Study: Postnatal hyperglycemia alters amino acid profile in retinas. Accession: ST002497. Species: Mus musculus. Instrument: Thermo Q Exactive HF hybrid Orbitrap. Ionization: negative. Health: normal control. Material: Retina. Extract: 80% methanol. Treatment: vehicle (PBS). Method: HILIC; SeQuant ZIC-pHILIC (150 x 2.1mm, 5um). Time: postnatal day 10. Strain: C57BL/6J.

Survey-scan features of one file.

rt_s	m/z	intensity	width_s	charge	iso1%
428	161.0443	6.4e4	13	-	-
428	91.0298	5.4e4	17	-	-
428	89.2553	4.5e4	17	-	-
428	93.0176	4.3e4	53	-	-
428	186.9981	3.7e4	21	-	-
428	129.0908	2.9e4	39	-	-
428	133.8864	2.8e4	21	-	-
428	336.8981	2.7e4	13	-	-
428	186.1124	2.6e4	13	-	-
428	171.1015	2.5e4	9	-	-
428	115.4427	2.4e4	11	-	-
428	134.0221	2.4e4	6	-	-
428	628.5212	2.2e4	7	-	-
428	69.8355	2.1e4	19	-	-
430	337.0152	1.3e5	7	-	-
430	104.0421	6.1e4	13	-	-
430	149.0457	5.4e4	14	-	-
430	154.9461	3.7e4	9	-	-
430	173.9563	3.4e4	13	-	-
430	172.0610	3.2e4	9	-	-
430	116.9273	3.0e4	9	-	-
430	146.0235	2.2e4	27	-	-
430	165.0769	2.0e4	9	-	-
431	235.0387	6.5e4	16	-	-
431	94.9625	3.5e4	36	-	-
432	159.0664	7.6e4	18	-	-
432	157.0507	6.9e4	14	-	-
432	172.0619	4.8e4	4	-	-
432	260.0957	3.9e4	16	-	-
432	146.0711	3.8e4	13	-	-
432	183.0665	2.9e4	9	-	-
432	116.0241	2.9e4	7	-	-
432	262.9770	2.8e4	6	-	-
432	198.0259	2.7e4	9	-	-
432	219.0766	2.6e4	16	-	-
432	258.9206	2.4e4	9	-	-
432	158.0712	2.4e4	6	-	-
432	184.0616	2.0e4	9	-	-
432	103.0198	1.7e4	9	-	-
433	302.9696	1.9e4	6	-	-
435	152.0010	1.5e5	20	-	-
435	162.9589	5.2e4	9	-	-
435	188.9383	4.6e4	9	-	-
435	122.9663	4.6e4	12	-	-
435	194.9388	3.2e4	13	-	-
435	241.9901	3.1e4	9	-	-
435	228.9311	2.3e4	8	-	-
435	237.0875	2.0e4	16	-	-
435	281.9827	1.7e4	7	-	-
436	123.9008	1.1e5	18	-	-
436	105.9346	9.4e4	18	-	-
436	125.8990	5.1e4	15	-	-
436	166.9562	4.6e4	14	-	-
436	107.9328	4.4e4	15	-	-
436	236.9524	3.5e4	14	-	-
436	215.0641	2.7e4	8	-	-
436	134.9719	2.4e4	9	-	-
436	184.9668	1.9e4	11	-	-
437	254.0148	6.1e4	22	-	-
437	313.9304	5.1e4	15	-	-
437	207.9442	2.4e4	8	-	-
439	329.0474	2.1e4	12	-	-
439	374.0325	1.9e4	9	-	-
440	101.9796	4.4e4	11	-	-
440	237.9496	2.8e4	14	-	-
440	339.9265	2.6e4	9	-	-
440	256.0670	2.3e4	12	-	-
440	236.9791	2.3e4	11	-	-
441	231.9427	7.5e4	9	-	-
441	231.0978	5.5e4	17	-	-
441	225.9258	3.1e4	8	-	-
441	316.9206	2.8e4	7	-	-
441	165.0311	2.7e4	17	-	-
441	152.9180	2.6e4	17	-	-
441	273.0757	2.6e4	15	-	-
441	131.0831	2.1e4	18	-	-
441	437.0280	2.0e4	9	-	-
441	147.9617	1.8e4	11	-	-
443	280.0781	1.6e5	11	1	8
443	163.0613	1.4e5	17	1	7
443	89.0378	8.8e4	11	-	-
443	82.0398	8.6e4	31	-	-
443	186.0775	8.5e4	28	-	-
443	124.0503	5.0e4	28	-	-
443	209.9481	4.6e4	11	-	-
443	95.0238	3.9e4	28	-	-
443	108.0384	2.9e4	22	-	-
443	294.0938	2.9e4	14	-	-
443	200.0931	2.2e4	24	-	-
443	191.0927	2.0e4	27	-	-
443	210.0775	1.8e4	28	-	-
444	213.0120	8.8e4	14	-	-
444	189.0030	6.8e4	15	-	-
444	124.9827	5.0e4	12	-	-
444	202.0724	3.1e4	21	-	-
444	161.0458	2.4e4	8	-	-
444	201.1122	2.3e4	18	-	-
444	350.0812	2.1e4	15	-	-
444	243.0992	2.0e4	22	-	-
446	128.0596	1.0e5	8	-	-
446	130.0590	6.6e4	9	-	-
446	150.9198	5.7e4	14	-	-
446	184.0717	3.1e4	14	-	-
446	136.0999	2.9e4	17	-	-
447	352.0506	1.1e5	17	1	12
447	357.0886	9.0e4	16	1	13
447	236.0040	7.8e4	23	-	-
447	328.0993	4.7e4	11	-	-
447	196.0717	4.6e4	12	-	-
447	303.4293	3.1e4	10	-	-
447	225.0887	2.8e4	16	-	-
448	131.0350	1.5e5	16	-	-
448	136.0503	1.1e5	14	-	-
448	148.0504	1.1e5	16	-	-
448	133.0506	1.0e5	18	-	-
448	157.0508	9.4e4	16	-	-
448	159.0664	8.2e4	16	-	-
448	122.0347	7.9e4	16	-	-
448	123.0551	7.1e4	37	-	-
448	134.0347	6.9e4	16	-	-
448	108.0190	5.7e4	24	-	-
448	111.0551	5.3e4	14	-	-
448	118.0398	5.3e4	16	-	-
448	130.0597	5.0e4	14	-	-
448	198.0775	4.5e4	22	-	-
448	82.0286	4.2e4	48	-	-
448	130.1133	4.1e4	20	-	-
448	172.0617	3.9e4	29	-	-
448	144.0555	3.7e4	26	-	-
448	68.0129	3.6e4	22	-	-
448	187.0615	3.0e4	25	-	-
448	117.0194	2.9e4	19	-	-
448	165.0769	2.8e4	21	-	-
448	212.0166	2.7e4	20	-	-
448	222.0624	2.5e4	14	-	-
448	620.1317	1.9e4	12	-	-
448	135.0663	1.9e4	9	-	-
448	104.0241	1.7e4	21	-	-
450	598.1499	1.5e5	14	1	22
450	533.1847	5.7e4	10	1	16
450	97.0394	4.1e4	14	-	-
450	801.2660	1.8e4	7	-	-
450	243.1344	1.7e4	14	-	-
451	386.1201	6.5e4	16	-	-
451	411.1263	4.4e4	19	-	-
451	176.0552	3.4e4	12	-	-
453	134.0478	1.4e5	17	-	-
453	171.0665	8.3e4	16	-	-
453	418.0975	5.7e4	21	1	22
453	162.0661	5.0e4	16	-	-
453	90.0085	4.7e4	22	-	-
453	213.0885	4.6e4	24	-	-
453	189.0771	4.6e4	17	-	-
453	93.0176	4.6e4	33	-	-
453	222.8614	3.3e4	10	-	-
453	279.0594	3.3e4	12	-	-
453	212.0932	3.1e4	20	-	-
453	106.0596	2.8e4	17	-	-
453	184.0617	2.5e4	22	-	-
453	201.0771	2.2e4	22	-	-
453	146.0347	2.0e4	27	-	-
453	119.0350	1.9e4	26	-	-
453	119.0239	1.8e4	21	-	-
454	150.0160	1.2e5	21	-	-
454	136.0270	9.2e4	20	-	-
454	135.0587	6.8e4	14	-	-
454	599.2317	4.0e4	12	-	-
454	478.1606	3.2e4	25	-	-
454	331.1506	2.2e4	12	-	-
454	348.0908	2.2e4	16	-	-
454	266.8358	2.2e4	23	-	-
456	155.0086	1.4e5	18	-	-
456	160.0967	1.4e5	16	1	7
456	129.0311	1.2e5	14	-	-
456	158.1174	1.2e5	18	1	17
456	204.0867	1.2e5	16	1	10
456	664.1970	7.8e4	14	1	41
456	220.1181	4.0e4	18	-	-
456	331.0656	3.9e4	18	-	-
456	307.1043	3.1e4	16	-	-
456	268.1538	2.9e4	18	-	-
456	290.0582	2.8e4	21	-	-
456	266.9154	1.9e4	21	-	-
456	353.5442	1.8e4	14	-	-
457	738.2705	7.2e4	14	1	32
457	87.0439	3.6e4	95	-	-
457	128.0860	2.9e4	18	-	-
457	423.0899	2.3e4	16	-	-
457	68.9945	2.3e4	79	-	-
457	129.0635	2.1e4	14	-	-
457	148.0616	2.1e4	18	-	-
457	227.2008	1.9e4	33	-	-
457	93.0082	1.8e4	26	-	-
457	307.0652	1.8e4	24	-	-
459	202.1075	1.5e5	9	1	14
459	131.0350	1.3e5	7	-	-
459	150.0661	7.5e4	22	-	-
459	105.0445	5.3e4	7	-	-
459	175.0615	5.1e4	7	-	-
459	190.0723	4.5e4	6	-	-
459	107.0238	3.8e4	7	-	-
459	222.8629	3.2e4	11	-	-
459	158.0460	3.0e4	22	-	-
459	134.0711	2.8e4	31	-	-
459	160.0504	2.3e4	22	-	-
459	113.0343	2.2e4	41	-	-
459	135.0655	1.9e4	16	-	-
459	133.0587	1.8e4	25	-	-
460	257.0775	1.4e5	11	1	14
460	803.2357	1.1e5	17	1	35
460	89.0077	6.7e4	17	-	-
460	89.0388	5.1e4	8	-	-
460	149.0442	4.1e4	14	-	-
460	281.0883	3.0e4	16	-	-
460	265.1115	2.9e4	17	-	-
460	120.0191	1.9e4	36	-	-
460	185.1536	1.8e4	112	-	-
460	357.1046	1.7e4	17	-	-
461	137.0231	1.3e5	15	1	12
461	160.0603	1.1e5	18	1	9
461	135.0019	7.1e4	10	-	-
461	94.9625	3.6e4	59	-	-
461	267.9956	2.6e4	17	-	-
462	139.0500	7.4e4	17	-	-
462	267.2296	2.1e4	14	-	-
462	323.0303	2.1e4	21	-	-
462	185.0811	2.0e4	54	-	-
462	303.0495	1.9e4	21	-	-
464	825.2167	3.2e4	18	1	45
464	302.0511	2.4e4	9	-	-
465	267.1507	1.6e5	8	-	-
465	301.9999	1.2e5	9	-	-
465	145.0507	7.7e4	6	-	-
465	280.0856	3.8e4	15	-	-
465	320.0617	2.1e4	9	-	-
467	129.0180	1.3e5	14	-	-
467	283.0680	7.1e4	16	-	-
467	253.0493	5.9e4	12	-	-
468	455.1528	5.1e4	10	1	19
468	847.1991	1.9e4	10	-	-
469	130.1126	3.9e4	11	-	-
469	94.9958	3.6e4	11	-	-
469	388.1357	3.1e4	14	-	-
469	579.1179	2.2e4	11	-	-
469	652.2329	2.0e4	10	1	36
471	394.9853	1.5e5	10	1	13
471	96.9762	9.1e4	73	-	-
471	384.1521	8.2e4	13	1	14
471	412.1106	5.1e4	10	1	19
471	329.0474	5.0e4	10	-	-
471	173.0920	2.8e4	13	-	-
471	406.1339	2.7e4	9	-	-
471	182.0117	2.3e4	13	-	-
471	130.0497	1.8e4	34	-	-
472	414.1262	5.2e4	12	1	18
472	267.1538	2.7e4	9	-	-
472	460.1139	1.9e4	9	-	-
474	163.0615	5.5e4	13	-	-
474	130.0596	2.8e4	17	-	-
474	126.8784	2.5e4	18	-	-
474	157.0508	2.4e4	10	-	-
474	126.9302	1.9e4	12	-	-
474	196.0397	1.8e4	12	-	-
475	188.9044	1.3e5	14	-	-
477	318.7367	8.0e4	15	-	-
477	199.0714	6.5e4	15	-	-
477	220.0277	3.4e4	23	-	-
477	206.8363	2.8e4	15	-	-
477	177.0394	2.4e4	19	-	-
477	168.0267	2.1e4	13	-	-
477	330.0759	2.0e4	15	-	-
477	300.8697	1.9e4	15	-	-
477	317.9949	1.8e4	15	-	-
479	320.1610	5.9e4	11	-	-
479	116.9273	4.2e4	6	-	-
479	282.0725	4.2e4	11	-	-
479	126.9293	3.2e4	12	-	-
479	266.0778	2.7e4	19	-	-
479	264.9474	1.9e4	9	-	-
480	131.0351	1.6e5	6	-	-
480	133.0507	1.3e5	6	-	-
480	186.0775	1.1e5	6	-	-
480	121.0507	9.6e4	6	-	-
480	157.0508	9.4e4	6	-	-
480	122.0347	8.9e4	6	-	-
480	159.0665	8.5e4	6	-	-
480	120.0555	8.2e4	6	-	-
480	171.0666	7.6e4	6	-	-
480	150.0660	7.4e4	6	-	-
480	147.0664	6.9e4	6	-	-
480	137.0049	6.7e4	15	-	-
480	130.0398	6.6e4	6	-	-
480	162.0661	6.2e4	6	-	-
480	134.0348	6.0e4	6	-	-
480	118.0398	6.0e4	6	-	-
480	177.0771	5.5e4	6	-	-
480	189.0772	5.5e4	6	-	-
480	306.0574	5.5e4	8	-	-
480	175.0614	5.3e4	6	-	-
480	105.0446	5.3e4	6	-	-
480	320.0105	4.7e4	16	-	-
480	90.0085	4.6e4	8	-	-
480	190.0724	4.3e4	6	-	-
480	203.1331	4.1e4	8	-	-
480	172.0618	3.9e4	6	-	-
480	146.0123	3.9e4	14	-	-
480	198.0775	3.9e4	6	-	-
480	213.0884	3.9e4	6	-	-
480	202.0725	3.8e4	11	-	-
480	146.0761	3.8e4	11	-	-
480	216.0882	3.8e4	8	-	-
480	232.9238	3.5e4	8	-	-
480	146.9647	3.5e4	14	-	-
480	493.1450	3.4e4	17	1	34
480	243.0615	3.2e4	6	-	-
480	173.0822	3.2e4	6	-	-
480	214.0725	3.1e4	8	-	-
480	108.0384	3.1e4	12	-	-
480	144.0554	3.1e4	8	-	-
480	471.1630	3.1e4	19	-	-
480	160.0618	3.0e4	9	-	-
480	107.0238	3.0e4	8	-	-
480	200.0931	3.0e4	8	-	-
480	174.0776	2.9e4	11	-	-
480	148.0746	2.8e4	9	-	-
480	162.0775	2.8e4	8	-	-
480	160.0503	2.7e4	4	-	-
480	161.0458	2.7e4	8	-	-
480	370.9739	2.7e4	9	-	-
480	390.1153	2.7e4	6	-	-
480	210.0777	2.5e4	4	-	-
480	212.0932	2.5e4	8	-	-
480	191.0928	2.5e4	8	-	-
480	135.0664	2.5e4	8	-	-
480	84.0442	2.4e4	15	-	-
480	116.0242	2.2e4	6	-	-
480	135.0551	2.1e4	12	-	-
480	117.0194	2.1e4	6	-	-
480	230.1029	2.1e4	9	-	-
480	211.0730	2.1e4	9	-	-
480	164.0818	2.1e4	6	-	-
480	228.0881	2.1e4	9	-	-
480	148.0615	2.0e4	9	-	-
480	173.0452	1.9e4	12	-	-
480	318.9314	1.8e4	19	-	-
480	229.0834	1.7e4	6	-	-
481	284.0883	1.7e5	13	1	14
481	98.0235	1.4e5	17	-	-
481	116.0340	1.4e5	15	-	-
481	337.0438	7.1e4	16	-	-
481	200.0303	5.7e4	11	-	-
481	159.0164	4.7e4	17	-	-
481	104.0340	3.4e4	13	-	-
481	180.0083	3.2e4	13	-	-
481	188.0352	3.0e4	19	-	-
481	314.0447	2.9e4	12	-	-
481	143.0701	2.2e4	10	-	-
481	125.0147	2.1e4	21	-	-
481	231.0227	1.9e4	15	-	-
483	203.0667	1.2e5	16	1	10
483	203.0286	6.3e4	12	-	-
483	322.0083	4.5e4	22	-	-
483	224.8026	4.3e4	11	-	-
483	138.0314	4.0e4	17	-	-
483	173.0556	4.0e4	16	-	-
483	146.0134	3.6e4	12	-	-
483	148.0097	3.5e4	16	-	-
483	372.1170	3.2e4	10	-	-
483	226.8005	2.5e4	9	-	-
483	318.9960	1.9e4	13	-	-
483	223.0077	1.8e4	15	-	-
484	124.9646	4.5e4	13	-	-
484	100.0392	3.0e4	33	-	-
484	146.0772	3.0e4	16	-	-
484	149.0420	2.9e4	14	-	-
484	363.1068	2.0e4	14	-	-
484	140.0704	2.0e4	75	-	-
486	116.0493	1.2e5	18	1	9
486	341.1250	1.1e5	12	1	18
486	137.0630	7.7e4	5	-	-
486	204.0789	5.5e4	16	-	-
486	374.1151	4.4e4	14	1	28
486	148.0753	3.9e4	9	-	-
486	159.0763	3.5e4	14	-	-
486	292.0999	3.4e4	14	-	-
486	153.0530	3.1e4	15	-	-
486	156.0522	2.9e4	15	-	-
486	393.0718	2.9e4	12	-	-
486	288.0597	2.1e4	17	-	-
486	259.0718	2.0e4	13	-	-
487	293.1138	1.3e5	15	1	14
487	377.0475	9.8e4	16	-	-
487	338.0724	7.1e4	14	1	14
487	298.9560	6.0e4	15	-	-
487	451.1358	4.6e4	19	1	25
487	414.1700	4.5e4	16	-	-
487	209.9681	4.3e4	11	-	-
487	174.0158	4.2e4	14	-	-
487	655.2263	3.8e4	13	1	33
487	142.0650	3.6e4	16	-	-
